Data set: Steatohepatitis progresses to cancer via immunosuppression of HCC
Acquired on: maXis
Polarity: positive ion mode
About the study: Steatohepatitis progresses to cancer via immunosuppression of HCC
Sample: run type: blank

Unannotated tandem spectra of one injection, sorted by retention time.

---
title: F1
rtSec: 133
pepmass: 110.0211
peakList:
  - {mass: 87.0051, i: 10000}
  - {mass: 96.0109, i: 5200}
  - {mass: 99.0133, i: 7842}
  - {mass: 105.0155, i: 2321}

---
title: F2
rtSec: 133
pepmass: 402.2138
peakList:
  - {mass: 123.1143, i: 2050}
  - {mass: 145.0486, i: 2008}
  - {mass: 162.0775, i: 779}
  - {mass: 163.0941, i: 1353}
  - {mass: 202.1084, i: 3196}
  - {mass: 202.8948, i: 1025}
  - {mass: 220.9014, i: 779}
  - {mass: 228.1240, i: 942}
  - {mass: 298.8907, i: 1066}
  - {mass: 321.2074, i: 1025}
  - {mass: 332.9072, i: 820}
  - {mass: 337.2074, i: 820}
  - {mass: 343.1113, i: 1353}
  - {mass: 345.9064, i: 1229}
  - {mass: 358.9759, i: 1107}
  - {mass: 365.0358, i: 1107}
  - {mass: 365.4406, i: 1229}
  - {mass: 377.2535, i: 1229}
  - {mass: 379.2439, i: 1271}
  - {mass: 396.8307, i: 1147}
  - {mass: 400.2262, i: 1271}
  - {mass: 402.2131, i: 10000}

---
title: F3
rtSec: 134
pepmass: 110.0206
peakList:
  - {mass: 78.0021, i: 2869}
  - {mass: 87.0054, i: 10000}
  - {mass: 88.0063, i: 1311}
  - {mass: 96.0094, i: 4917}
  - {mass: 99.0132, i: 984}

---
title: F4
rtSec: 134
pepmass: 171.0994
peakList:
  - {mass: 106.9618, i: 1211}
  - {mass: 107.9486, i: 807}
  - {mass: 121.0090, i: 1256}
  - {mass: 128.9834, i: 1436}
  - {mass: 130.0005, i: 1436}
  - {mass: 130.9884, i: 2288}
  - {mass: 131.0630, i: 942}
  - {mass: 131.9338, i: 942}
  - {mass: 132.0022, i: 1121}
  - {mass: 139.0181, i: 1300}
  - {mass: 139.0535, i: 1076}
  - {mass: 143.9952, i: 1076}
  - {mass: 148.0241, i: 1076}
  - {mass: 148.9959, i: 1031}
  - {mass: 149.1057, i: 1166}
  - {mass: 149.9194, i: 1211}
  - {mass: 152.9576, i: 1390}
  - {mass: 167.0114, i: 1076}
  - {mass: 171.1004, i: 10000}

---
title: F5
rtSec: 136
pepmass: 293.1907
peakList:
  - {mass: 81.0743, i: 755}
  - {mass: 102.0878, i: 458}
  - {mass: 116.9640, i: 566}
  - {mass: 123.1162, i: 1455}
  - {mass: 158.0148, i: 701}
  - {mass: 162.0802, i: 620}
  - {mass: 174.9623, i: 431}
  - {mass: 177.9891, i: 889}
  - {mass: 190.9646, i: 566}
  - {mass: 193.1427, i: 4958}
  - {mass: 193.9965, i: 620}
  - {mass: 202.1061, i: 2615}
  - {mass: 204.8553, i: 1051}
  - {mass: 206.1506, i: 916}
  - {mass: 209.9283, i: 539}
  - {mass: 220.1080, i: 916}
  - {mass: 240.9244, i: 647}
  - {mass: 245.9494, i: 647}
  - {mass: 248.9766, i: 431}
  - {mass: 272.9239, i: 378}
  - {mass: 291.2262, i: 378}
  - {mass: 293.1885, i: 10000}

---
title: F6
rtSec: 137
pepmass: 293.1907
peakList:
  - {mass: 81.0732, i: 668}
  - {mass: 102.0931, i: 3770}
  - {mass: 123.1174, i: 2059}
  - {mass: 124.1161, i: 695}
  - {mass: 139.0212, i: 749}
  - {mass: 145.0541, i: 1337}
  - {mass: 156.9972, i: 802}
  - {mass: 160.0344, i: 963}
  - {mass: 188.9241, i: 936}
  - {mass: 202.0820, i: 722}
  - {mass: 202.1077, i: 2085}
  - {mass: 204.1374, i: 695}
  - {mass: 215.9991, i: 695}
  - {mass: 228.1245, i: 615}
  - {mass: 229.0729, i: 695}
  - {mass: 230.0104, i: 641}
  - {mass: 235.0894, i: 883}
  - {mass: 270.9387, i: 963}
  - {mass: 273.9677, i: 802}
  - {mass: 274.9703, i: 1123}
  - {mass: 276.9368, i: 909}
  - {mass: 293.1907, i: 10000}

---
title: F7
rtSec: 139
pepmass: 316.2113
peakList:
  - {mass: 84.0823, i: 2706}
  - {mass: 102.0921, i: 10000}
  - {mass: 123.1198, i: 3525}
  - {mass: 129.0486, i: 2623}
  - {mass: 149.0578, i: 1804}
  - {mass: 154.9804, i: 1475}
  - {mass: 155.0106, i: 2131}
  - {mass: 158.0473, i: 2867}
  - {mass: 200.9545, i: 1394}
  - {mass: 206.9994, i: 2049}
  - {mass: 233.9464, i: 2294}
  - {mass: 236.9495, i: 2214}
  - {mass: 247.0040, i: 3607}
  - {mass: 272.0467, i: 2706}
  - {mass: 272.1256, i: 2049}
  - {mass: 272.1724, i: 1967}
  - {mass: 272.9607, i: 3114}
  - {mass: 291.9261, i: 2623}
  - {mass: 292.0008, i: 2459}
  - {mass: 294.8858, i: 1639}
  - {mass: 300.2388, i: 1885}
  - {mass: 314.2330, i: 2049}

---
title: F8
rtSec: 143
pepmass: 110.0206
peakList:
  - {mass: 77.0028, i: 996}
  - {mass: 86.0079, i: 1411}
  - {mass: 87.0051, i: 6431}
  - {mass: 96.0086, i: 2324}
  - {mass: 97.0110, i: 2698}
  - {mass: 97.0278, i: 1162}
  - {mass: 98.0134, i: 1826}
  - {mass: 99.0127, i: 10000}
  - {mass: 99.9502, i: 955}
  - {mass: 102.9453, i: 1162}

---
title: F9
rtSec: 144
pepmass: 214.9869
peakList:
  - {mass: 103.0068, i: 891}
  - {mass: 111.9824, i: 1133}
  - {mass: 128.9910, i: 2267}
  - {mass: 131.9305, i: 1458}
  - {mass: 132.9596, i: 2106}
  - {mass: 133.9250, i: 1578}
  - {mass: 149.9599, i: 972}
  - {mass: 150.9735, i: 1174}
  - {mass: 163.0469, i: 850}
  - {mass: 168.9789, i: 1053}
  - {mass: 173.9770, i: 1133}
  - {mass: 175.0116, i: 850}
  - {mass: 190.9859, i: 1215}
  - {mass: 191.9732, i: 3240}
  - {mass: 192.0022, i: 1295}
  - {mass: 192.9841, i: 2186}
  - {mass: 193.0061, i: 1174}
  - {mass: 197.0438, i: 1295}
  - {mass: 199.0467, i: 1335}
  - {mass: 201.1307, i: 1417}
  - {mass: 202.1384, i: 1093}
  - {mass: 209.9820, i: 10000}

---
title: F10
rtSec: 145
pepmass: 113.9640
peakList:
  - {mass: 84.9752, i: 757}
  - {mass: 90.9470, i: 1481}
  - {mass: 92.9546, i: 1053}
  - {mass: 100.0219, i: 592}
  - {mass: 113.9628, i: 10000}

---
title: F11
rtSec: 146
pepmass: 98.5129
peakList:
  - {mass: 80.9966, i: 2531}
  - {mass: 87.0062, i: 4176}
  - {mass: 95.0108, i: 4049}
  - {mass: 96.0093, i: 10000}

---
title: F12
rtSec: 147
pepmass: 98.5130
peakList:
  - {mass: 87.0054, i: 4639}
  - {mass: 88.0084, i: 4348}
  - {mass: 96.0096, i: 10000}

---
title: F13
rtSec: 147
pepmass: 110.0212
peakList:
  - {mass: 77.9999, i: 1792}
  - {mass: 87.0055, i: 10000}
  - {mass: 91.0350, i: 609}
  - {mass: 96.0106, i: 2043}
  - {mass: 99.0133, i: 2795}
  - {mass: 99.9479, i: 789}
  - {mass: 100.0128, i: 1255}

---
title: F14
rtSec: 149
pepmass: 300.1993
peakList:
  - {mass: 81.0687, i: 350}
  - {mass: 123.1227, i: 748}
  - {mass: 133.0869, i: 385}
  - {mass: 143.0953, i: 1682}
  - {mass: 161.9881, i: 409}
  - {mass: 184.1494, i: 362}
  - {mass: 190.1123, i: 397}
  - {mass: 193.1395, i: 1589}
  - {mass: 202.1093, i: 1203}
  - {mass: 212.1467, i: 350}
  - {mass: 216.1265, i: 374}
  - {mass: 230.1194, i: 397}
  - {mass: 237.9795, i: 362}
  - {mass: 239.2354, i: 549}
  - {mass: 247.0886, i: 362}
  - {mass: 250.1563, i: 1227}
  - {mass: 251.1493, i: 350}
  - {mass: 253.1376, i: 385}
  - {mass: 278.1146, i: 350}
  - {mass: 283.2607, i: 374}
  - {mass: 288.1744, i: 456}
  - {mass: 300.1985, i: 10000}

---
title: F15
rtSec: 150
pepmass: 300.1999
peakList:
  - {mass: 101.0592, i: 903}
  - {mass: 115.0401, i: 1605}
  - {mass: 127.0123, i: 1104}
  - {mass: 130.9973, i: 936}
  - {mass: 143.0928, i: 1973}
  - {mass: 145.0466, i: 936}
  - {mass: 145.9705, i: 970}
  - {mass: 184.1353, i: 836}
  - {mass: 188.0978, i: 870}
  - {mass: 188.9927, i: 936}
  - {mass: 193.1334, i: 1338}
  - {mass: 202.1044, i: 1472}
  - {mass: 217.1234, i: 1371}
  - {mass: 222.1243, i: 903}
  - {mass: 223.8660, i: 1003}
  - {mass: 224.9632, i: 1237}
  - {mass: 227.2045, i: 936}
  - {mass: 229.0764, i: 936}
  - {mass: 246.1522, i: 1037}
  - {mass: 250.1558, i: 2307}
  - {mass: 251.0470, i: 1171}
  - {mass: 300.1984, i: 10000}

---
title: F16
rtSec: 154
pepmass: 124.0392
peakList:
  - {mass: 113.9653, i: 431}
  - {mass: 124.0395, i: 10000}

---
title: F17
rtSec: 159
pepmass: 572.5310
peakList:
  - {mass: 131.0024, i: 2128}
  - {mass: 149.0085, i: 1107}
  - {mass: 187.1075, i: 1702}
  - {mass: 236.0168, i: 1277}
  - {mass: 282.9815, i: 1107}
  - {mass: 290.0028, i: 1021}
  - {mass: 306.9253, i: 936}
  - {mass: 311.1089, i: 1404}
  - {mass: 331.8763, i: 1404}
  - {mass: 348.9714, i: 1320}
  - {mass: 378.2186, i: 1447}
  - {mass: 433.9852, i: 1575}
  - {mass: 451.4918, i: 1489}
  - {mass: 502.1555, i: 1489}
  - {mass: 526.5074, i: 10000}
  - {mass: 528.4971, i: 1277}
  - {mass: 539.5038, i: 1021}
  - {mass: 540.9507, i: 1021}
  - {mass: 541.6778, i: 1362}
  - {mass: 547.0007, i: 1234}
  - {mass: 570.2817, i: 2170}
  - {mass: 570.6190, i: 1489}

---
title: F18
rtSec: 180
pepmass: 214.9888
peakList:
  - {mass: 131.9269, i: 1848}
  - {mass: 132.9571, i: 3110}
  - {mass: 133.9337, i: 1177}
  - {mass: 147.0548, i: 1177}
  - {mass: 150.9698, i: 2646}
  - {mass: 154.0098, i: 1093}
  - {mass: 155.9741, i: 1722}
  - {mass: 171.0151, i: 1261}
  - {mass: 172.9572, i: 3235}
  - {mass: 173.9534, i: 924}
  - {mass: 173.9831, i: 2479}
  - {mass: 183.1216, i: 1471}
  - {mass: 184.1266, i: 1135}
  - {mass: 187.1135, i: 924}
  - {mass: 191.9705, i: 10000}
  - {mass: 192.0095, i: 2185}
  - {mass: 192.9692, i: 2185}
  - {mass: 193.1232, i: 1261}
  - {mass: 202.1375, i: 2732}
  - {mass: 209.9806, i: 5337}
  - {mass: 213.0178, i: 1471}
  - {mass: 214.9892, i: 1093}

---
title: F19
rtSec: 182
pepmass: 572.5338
peakList:
  - {mass: 131.0039, i: 692}
  - {mass: 172.9659, i: 641}
  - {mass: 176.9137, i: 948}
  - {mass: 247.9344, i: 667}
  - {mass: 277.0361, i: 1051}
  - {mass: 294.1251, i: 718}
  - {mass: 316.2275, i: 641}
  - {mass: 337.1942, i: 846}
  - {mass: 346.0150, i: 641}
  - {mass: 347.9229, i: 641}
  - {mass: 354.9460, i: 641}
  - {mass: 398.0774, i: 692}
  - {mass: 421.8933, i: 692}
  - {mass: 462.1405, i: 897}
  - {mass: 481.4128, i: 743}
  - {mass: 525.9340, i: 1025}
  - {mass: 526.5070, i: 10000}
  - {mass: 527.0027, i: 2512}
  - {mass: 527.5023, i: 1307}
  - {mass: 535.4944, i: 1179}
  - {mass: 566.9517, i: 872}
  - {mass: 569.3273, i: 1025}

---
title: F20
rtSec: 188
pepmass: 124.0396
peakList:
  - {mass: 84.9260, i: 249}
  - {mass: 91.9481, i: 396}
  - {mass: 114.9617, i: 176}
  - {mass: 124.0409, i: 10000}

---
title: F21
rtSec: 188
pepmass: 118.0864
peakList:
  - {mass: 98.9765, i: 450}
  - {mass: 118.0869, i: 10000}

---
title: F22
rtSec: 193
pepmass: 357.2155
peakList:
  - {mass: 81.0697, i: 1412}
  - {mass: 115.0416, i: 1148}
  - {mass: 116.9884, i: 706}
  - {mass: 123.1170, i: 4414}
  - {mass: 124.1195, i: 662}
  - {mass: 126.0586, i: 751}
  - {mass: 143.0952, i: 1192}
  - {mass: 156.1065, i: 684}
  - {mass: 156.9512, i: 662}
  - {mass: 158.9833, i: 795}
  - {mass: 159.0691, i: 1038}
  - {mass: 202.1041, i: 2406}
  - {mass: 216.1231, i: 1699}
  - {mass: 228.1207, i: 773}
  - {mass: 241.0881, i: 795}
  - {mass: 250.1556, i: 3928}
  - {mass: 251.1622, i: 662}
  - {mass: 263.1585, i: 684}
  - {mass: 263.1934, i: 662}
  - {mass: 291.9930, i: 706}
  - {mass: 355.2495, i: 729}
  - {mass: 357.2158, i: 10000}

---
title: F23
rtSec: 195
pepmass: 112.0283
peakList:
  - {mass: 79.0185, i: 836}
  - {mass: 82.9825, i: 717}
  - {mass: 84.0166, i: 895}
  - {mass: 88.0030, i: 1015}
  - {mass: 90.0154, i: 1075}
  - {mass: 93.0214, i: 2656}
  - {mass: 97.0270, i: 836}
  - {mass: 99.0204, i: 3105}
  - {mass: 106.0307, i: 746}
  - {mass: 107.0261, i: 836}
  - {mass: 112.0293, i: 10000}

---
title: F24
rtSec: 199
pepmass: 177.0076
peakList:
  - {mass: 98.9765, i: 4418}
  - {mass: 119.0471, i: 3140}
  - {mass: 131.0007, i: 3488}
  - {mass: 149.0106, i: 10000}
  - {mass: 167.0244, i: 2442}

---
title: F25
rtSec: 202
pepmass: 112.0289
peakList:
  - {mass: 82.9799, i: 575}
  - {mass: 84.0155, i: 595}
  - {mass: 93.0204, i: 3882}
  - {mass: 97.0299, i: 513}
  - {mass: 98.0048, i: 677}
  - {mass: 98.0204, i: 698}
  - {mass: 99.0201, i: 1992}
  - {mass: 100.0206, i: 575}
  - {mass: 104.9058, i: 698}
  - {mass: 106.0163, i: 698}
  - {mass: 110.0178, i: 616}
  - {mass: 112.0286, i: 10000}

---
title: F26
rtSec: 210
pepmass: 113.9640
peakList:
  - {mass: 89.9349, i: 1350}
  - {mass: 89.9905, i: 1941}
  - {mass: 90.9510, i: 717}
  - {mass: 92.0115, i: 1266}
  - {mass: 113.9643, i: 10000}

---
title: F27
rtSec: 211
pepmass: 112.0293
peakList:
  - {mass: 84.0175, i: 2122}
  - {mass: 93.0200, i: 1238}
  - {mass: 97.0099, i: 1415}
  - {mass: 98.0208, i: 668}
  - {mass: 99.0175, i: 471}
  - {mass: 100.0118, i: 609}
  - {mass: 100.0339, i: 688}
  - {mass: 102.0443, i: 629}
  - {mass: 106.0161, i: 629}
  - {mass: 112.0279, i: 10000}

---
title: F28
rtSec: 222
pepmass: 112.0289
peakList:
  - {mass: 79.0220, i: 635}
  - {mass: 90.0171, i: 1510}
  - {mass: 93.0204, i: 1204}
  - {mass: 97.0055, i: 481}
  - {mass: 98.0183, i: 613}
  - {mass: 99.0226, i: 2756}
  - {mass: 103.0259, i: 1050}
  - {mass: 106.0304, i: 788}
  - {mass: 110.0243, i: 919}
  - {mass: 112.0291, i: 10000}

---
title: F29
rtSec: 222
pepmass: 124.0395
peakList:
  - {mass: 123.0554, i: 6050}
  - {mass: 123.0924, i: 500}
  - {mass: 124.0403, i: 10000}
  - {mass: 124.0874, i: 1733}

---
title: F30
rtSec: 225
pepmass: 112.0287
peakList:
  - {mass: 80.0101, i: 912}
  - {mass: 82.9820, i: 760}
  - {mass: 88.0244, i: 1732}
  - {mass: 89.0030, i: 912}
  - {mass: 90.0172, i: 851}
  - {mass: 90.9484, i: 669}
  - {mass: 93.0210, i: 1824}
  - {mass: 97.0079, i: 851}
  - {mass: 97.9907, i: 608}
  - {mass: 99.0199, i: 1763}
  - {mass: 100.0209, i: 912}
  - {mass: 103.0228, i: 1003}
  - {mass: 106.0136, i: 669}
  - {mass: 106.0321, i: 1125}
  - {mass: 106.9679, i: 760}
  - {mass: 109.0299, i: 638}
  - {mass: 112.0292, i: 10000}
